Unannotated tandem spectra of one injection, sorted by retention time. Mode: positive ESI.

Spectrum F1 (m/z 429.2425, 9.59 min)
98.9838:65;127.9193:5;149.0450:11;208.9539:17;239.1262:6;243.8602:5;249.0716:6;340.0855:6;341.0181:43;351.1469:5;359.0290:25;397.9009:5;412.2177:100;429.2451:10

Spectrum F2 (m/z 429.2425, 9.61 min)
318.9255:16;341.0456:25;359.1161:5;369.1989:6;411.2671:15;412.1823:100

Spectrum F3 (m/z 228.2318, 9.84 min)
124.1250:13;128.1114:9;166.2064:7;169.1265:16;172.0172:11;175.1760:12;186.1759:12;186.9877:12;192.1869:71;193.0819:43;200.2485:13;201.2179:8;210.1546:100;211.1417:78

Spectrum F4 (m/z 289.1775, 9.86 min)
106.0340:33;107.0352:12;149.0400:18;167.0742:15;227.1992:18;228.2362:8;229.0913:13;231.2368:12;233.2070:14;243.2216:8;245.1991:11;261.2007:29;271.2237:100;272.2003:14

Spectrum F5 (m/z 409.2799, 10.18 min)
140.1026:25;307.2542:10;309.3050:10;321.3104:8;336.3672:16;349.2072:27;351.2684:11;363.2330:13;365.3085:9;373.3738:15;374.3881:12;391.3044:100;392.2827:37;409.2841:40

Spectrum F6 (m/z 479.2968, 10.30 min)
329.0976:7;346.1698:6;377.2524:12;378.3142:8;392.3092:100;402.2663:22;403.6743:7;419.1501:16;420.7360:9;421.4266:19;433.3778:9;434.4016:29;461.3907:41;462.2209:16

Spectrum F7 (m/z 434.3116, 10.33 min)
321.1563:24;323.0355:15;325.1368:13;332.3649:25;350.2869:100;374.2592:23;376.4087:50;391.3159:14;392.3606:23;402.4132:35;416.3967:67;417.3854:45;425.3350:26;425.9662:24

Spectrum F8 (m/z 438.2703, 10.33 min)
135.0264:6;154.8985:6;204.1682:6;210.1851:13;211.1893:16;251.8658:5;256.0461:6;291.1946:13;308.1960:46;309.2001:100;325.7407:6;375.2478:64;393.2563:40;396.7804:6

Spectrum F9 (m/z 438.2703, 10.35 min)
393.3300:33;421.3021:100

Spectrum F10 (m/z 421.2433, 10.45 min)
319.1974:100;337.1883:19;375.2705:9;376.3046:38

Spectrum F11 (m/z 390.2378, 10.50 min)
223.0331:4;306.1481:100;307.2067:18;362.2119:5;372.1789:5

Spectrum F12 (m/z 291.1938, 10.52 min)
123.1336:13;149.0674:10;151.1182:20;163.1430:10;169.0743:14;190.1747:20;206.1611:13;207.1418:23;231.1826:15;235.1388:24;245.2032:12;263.1911:13;273.1936:100;274.2460:10

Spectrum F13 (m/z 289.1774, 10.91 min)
88.0687:13;106.0950:34;149.1265:14;167.0127:16;215.2273:8;219.1585:10;227.1801:28;228.2705:14;229.2122:6;231.1423:28;233.1731:11;243.2057:23;261.1855:16;271.1488:100

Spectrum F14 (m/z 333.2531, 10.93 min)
123.0720:6;149.0404:11;211.0425:14;231.0953:6;245.1328:6;249.1271:12;250.1918:6;277.2135:10;287.1985:15;291.1810:10;297.1201:8;301.2675:6;315.2053:100;316.1796:6

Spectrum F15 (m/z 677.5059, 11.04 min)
426.1778:6;473.4894:5;474.4270:24;538.3953:100;565.4309:55;572.4839:16;630.6504:17;643.5488:22;645.6316:14

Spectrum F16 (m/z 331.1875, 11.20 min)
149.0235:13;203.1605:10;209.1366:48;210.0331:100;211.0473:95;252.9436:21;254.9696:13;271.2498:90;275.2575:15;280.0714:11;285.0881:10;303.2933:16;313.1417:97;314.0773:16

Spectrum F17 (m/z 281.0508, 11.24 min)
123.1049:9;149.1608:5;151.0501:5;165.1911:7;207.1561:7;221.2231:6;223.1331:4;225.1922:5;245.1980:31;246.2153:11;262.2250:8;263.1980:100;264.2988:27

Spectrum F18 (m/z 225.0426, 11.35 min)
104.9706:41;109.0873:6;111.0961:7;123.0869:7;151.0440:15;165.0647:10;167.1049:9;169.1129:10;179.1123:15;189.0827:13;207.1277:100;208.0870:6;208.9452:58;211.0995:11

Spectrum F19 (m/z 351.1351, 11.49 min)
138.1568:16;185.1061:13;193.0386:8;195.1096:11;219.1253:8;229.1526:13;277.2213:9;291.1063:11;293.1460:11;305.3039:17;309.3448:10;315.2684:7;319.1621:13;333.2275:100

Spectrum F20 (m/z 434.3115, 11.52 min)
208.9619:17;215.2173:15;321.1175:35;322.0032:19;323.0180:54;324.9925:15;350.1129:31;374.3642:19;376.4098:65;389.3425:20;416.2786:100;417.3400:64;425.3979:28;426.1985:17

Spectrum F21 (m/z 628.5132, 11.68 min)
139.9657:6;474.3775:6;489.3903:31;490.4043:4;515.4684:8;516.4401:100;517.4448:19

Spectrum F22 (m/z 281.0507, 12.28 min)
123.0415:7;149.0980:4;221.1671:8;224.1968:6;225.1664:5;245.2361:35;246.2736:7;262.2092:6;263.2500:100;264.2433:18

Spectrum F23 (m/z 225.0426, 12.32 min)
105.0304:17;109.0360:14;123.0230:44;127.0039:13;137.0968:15;141.0579:8;151.0257:19;155.0531:9;169.0917:9;179.1070:45;207.1387:80;208.1398:14;208.9749:100;210.9563:12

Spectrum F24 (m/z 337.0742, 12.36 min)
91.0392:10;123.0290:7;125.0546:4;149.1181:4;231.0833:9;259.1125:22;277.1447:9;279.3246:6;281.1562:5;295.0828:6;301.3415:11;309.2977:13;318.7150:7;319.3666:100

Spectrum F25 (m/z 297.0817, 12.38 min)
127.0647:5;134.9739:7;195.0508:7;219.0679:7;237.2178:7;251.2610:7;255.1485:11;261.1830:11;279.2331:97;280.9808:100

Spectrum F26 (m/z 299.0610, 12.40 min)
134.9835:59;155.1494:17;177.1271:53;197.2143:26;199.0470:100;215.1431:24;225.1744:32;239.2169:35;241.1872:13;243.2816:25;257.3015:16;271.3121:25;281.2291:70;283.1488:56

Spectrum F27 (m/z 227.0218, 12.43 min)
97.1169:12;108.9945:8;111.1050:11;123.1268:7;125.0918:14;151.1682:10;153.1118:6;167.1349:9;169.0698:12;181.2355:30;191.1280:55;209.1863:100;210.2508:14;210.9918:8

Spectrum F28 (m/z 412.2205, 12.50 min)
313.1528:15;355.1506:71;356.1586:68;369.2148:4;412.2208:100

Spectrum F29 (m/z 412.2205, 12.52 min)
313.1872:8;355.2049:34;356.2009:100;357.2267:8;369.2432:15;394.4290:7;395.3565:8

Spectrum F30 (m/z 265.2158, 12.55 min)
109.0624:5;123.0968:4;135.1107:4;149.0575:8;151.1751:5;191.0659:6;206.1328:14;207.1710:8;209.1109:7;219.2413:6;229.1812:36;237.2618:5;247.2347:100;248.1913:6

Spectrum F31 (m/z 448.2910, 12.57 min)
141.1140:5;289.1888:5;364.2332:10;390.2197:100;392.2801:6;430.2354:13;431.2061:6

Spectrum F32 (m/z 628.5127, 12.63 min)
140.0387:5;377.3647:5;474.4456:5;489.4339:30;490.4524:8;515.4918:12;516.4771:100;517.5184:15;611.6083:7

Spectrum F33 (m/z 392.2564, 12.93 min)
306.1816:21;307.1847:62;308.1871:100;374.2444:10

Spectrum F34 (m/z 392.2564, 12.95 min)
290.2160:8;307.2010:13;308.2206:37;374.2899:100

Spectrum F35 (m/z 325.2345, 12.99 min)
104.9929:5;177.0592:8;203.0913:26;205.0609:29;221.1561:6;229.1174:11;247.1529:10;265.2319:8;267.2863:6;281.1863:7;289.2439:6;306.3203:4;307.2222:100;308.1777:5

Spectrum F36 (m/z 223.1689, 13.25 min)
139.0507:2;147.0806:2;148.0840:5;152.0785:5;164.9577:3;165.0910:2;166.0945:5;176.1154:3;194.1255:3;204.1467:10;205.1226:2;205.1489:2;207.0323:4;223.1716:100

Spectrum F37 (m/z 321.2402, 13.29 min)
139.1748:4;149.0326:4;235.1560:7;261.2516:10;263.1922:16;265.2977:5;275.2376:6;279.2826:4;285.2662:12;293.1987:5;303.2435:100;304.2235:7

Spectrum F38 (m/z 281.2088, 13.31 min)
123.0692:5;151.0757:4;164.8527:5;169.0863:5;197.1422:5;205.0365:4;207.1444:8;221.1509:11;223.1156:8;235.2033:12;239.1377:6;245.2897:25;263.1876:100;264.2003:49

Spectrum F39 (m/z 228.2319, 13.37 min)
111.0970:8;128.0823:25;130.1659:11;168.0072:14;169.1749:7;170.1143:20;172.2026:8;175.1950:10;182.1746:20;185.0896:9;193.0713:48;200.2509:8;210.1818:100;211.2000:79

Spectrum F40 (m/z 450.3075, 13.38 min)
128.9527:30;234.7885:24;267.0905:25;308.1958:49;391.2231:62;392.2548:100;401.1737:25

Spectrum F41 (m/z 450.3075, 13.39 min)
309.3146:5;348.3074:5;365.1838:5;390.3879:8;391.1570:13;392.2642:100;408.3819:5;420.3604:5;432.3342:16;433.2856:14

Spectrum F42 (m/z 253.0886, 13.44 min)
109.1048:8;123.0028:8;137.0715:6;141.1884:6;151.0470:6;179.2008:6;193.0897:20;195.0864:14;196.2437:16;197.2354:11;211.0340:25;217.2567:23;235.1654:100;236.0945:9

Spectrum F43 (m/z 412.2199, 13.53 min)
313.1528:20;355.1506:100;356.1585:79;412.2210:77

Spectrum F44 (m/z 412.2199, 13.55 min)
313.1642:10;355.1858:37;356.1912:100;369.2556:13

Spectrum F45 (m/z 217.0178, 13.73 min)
95.0439:6;115.1088:8;128.9506:12;135.0057:7;149.1069:14;155.0595:49;157.0038:100;157.9996:12;161.1335:19;173.1085:42;175.1801:31;175.9451:85;189.2013:21;199.0547:87

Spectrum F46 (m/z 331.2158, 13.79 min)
149.1310:13;209.0921:11;247.0539:8;253.0623:33;255.0856:15;271.2252:14;275.0950:37;287.2303:13;295.1477:81;299.2140:8;303.2613:29;313.1596:100;314.2475:15;331.2152:65

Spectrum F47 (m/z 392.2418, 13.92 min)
306.1820:14;307.1850:44;308.1873:51;364.2470:2;374.2433:2;392.2452:100

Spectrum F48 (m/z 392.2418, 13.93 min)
289.1715:5;290.1817:6;306.2272:29;307.2171:100;308.1848:57;309.1541:6;363.2823:5;374.2783:42

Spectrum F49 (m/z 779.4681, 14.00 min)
403.3343:35;580.9783:35;592.6406:49;594.6009:78;638.1937:34;677.2480:51;681.5378:68;684.5733:36;695.0743:83;699.9543:42;719.6553:49;723.4980:33;736.1545:52;761.2487:100

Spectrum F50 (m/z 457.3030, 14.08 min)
397.2475:6;399.2911:100;439.3845:20;448.6722:6

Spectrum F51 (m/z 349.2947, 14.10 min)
71.0979:5;89.0788:9;131.0215:41;147.0451:4;149.0544:6;205.1053:4;215.1475:61;223.2075:5;233.2272:5;273.2088:100;291.2693:9;331.2861:20

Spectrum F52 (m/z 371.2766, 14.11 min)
116.9680:2;149.0597:1;195.0364:15;268.2639:1;268.9507:1;310.9972:1;329.0085:1;371.2770:100

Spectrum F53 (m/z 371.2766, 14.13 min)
194.9227:20;205.0968:34;241.1049:19;248.1768:17;249.1434:29;259.1768:17;287.1640:16;311.1490:20;313.2094:61;325.1699:26;328.9805:82;339.0941:15;353.1715:100;354.2926:25

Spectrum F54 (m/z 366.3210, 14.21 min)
165.0691:76;184.8899:100;308.2310:74

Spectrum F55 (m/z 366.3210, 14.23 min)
306.2400:18;308.2666:12;309.1470:30;311.3239:4;321.3268:5;323.1779:4;324.1478:7;330.3708:7;331.3011:5;340.1753:5;348.2732:60;349.3132:100

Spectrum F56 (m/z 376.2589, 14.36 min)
209.1194:7;243.9557:5;293.1370:37;294.2651:5;302.2132:21;303.2724:9;309.1252:6;313.1058:6;317.1488:5;319.2866:6;321.1747:7;331.2477:5;358.2662:100;359.2904:19

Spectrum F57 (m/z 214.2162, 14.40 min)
97.0459:11;99.0366:14;114.0296:32;127.0458:11;154.9524:8;156.0976:30;158.0061:71;161.1513:10;170.0554:9;172.0661:31;179.1716:32;187.0396:8;196.1147:100;197.1164:64

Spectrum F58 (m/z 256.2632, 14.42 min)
173.1434:4;195.1674:19;196.1126:100;199.0703:4;200.0965:7;215.9679:5;220.2018:5;238.1905:40;239.1831:23

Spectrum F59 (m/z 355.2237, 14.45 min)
98.9840:10;103.0752:22;104.0787:10;143.0107:13;149.0599:43;199.0732:100;231.0784:52;255.1361:21;271.0927:16;285.0104:15;287.1409:15;298.0799:13;299.1457:12;299.1599:12

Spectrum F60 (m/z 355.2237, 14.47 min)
103.0729:12;149.0125:13;177.0342:6;199.0428:33;217.1359:8;231.1135:7;255.0981:100;267.0583:8;281.1498:14;287.0733:39;298.1224:12;299.1278:80;337.2987:36;338.2949:9

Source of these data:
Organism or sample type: Homo sapiens
Acquired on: LTQ Orbitrap Velos
Preparation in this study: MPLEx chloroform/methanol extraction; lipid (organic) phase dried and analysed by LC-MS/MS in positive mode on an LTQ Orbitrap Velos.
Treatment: mock infection
Time: 0 hours
Method: lipidomics, positive mode
Material: Calu-3 2B4 cells
Data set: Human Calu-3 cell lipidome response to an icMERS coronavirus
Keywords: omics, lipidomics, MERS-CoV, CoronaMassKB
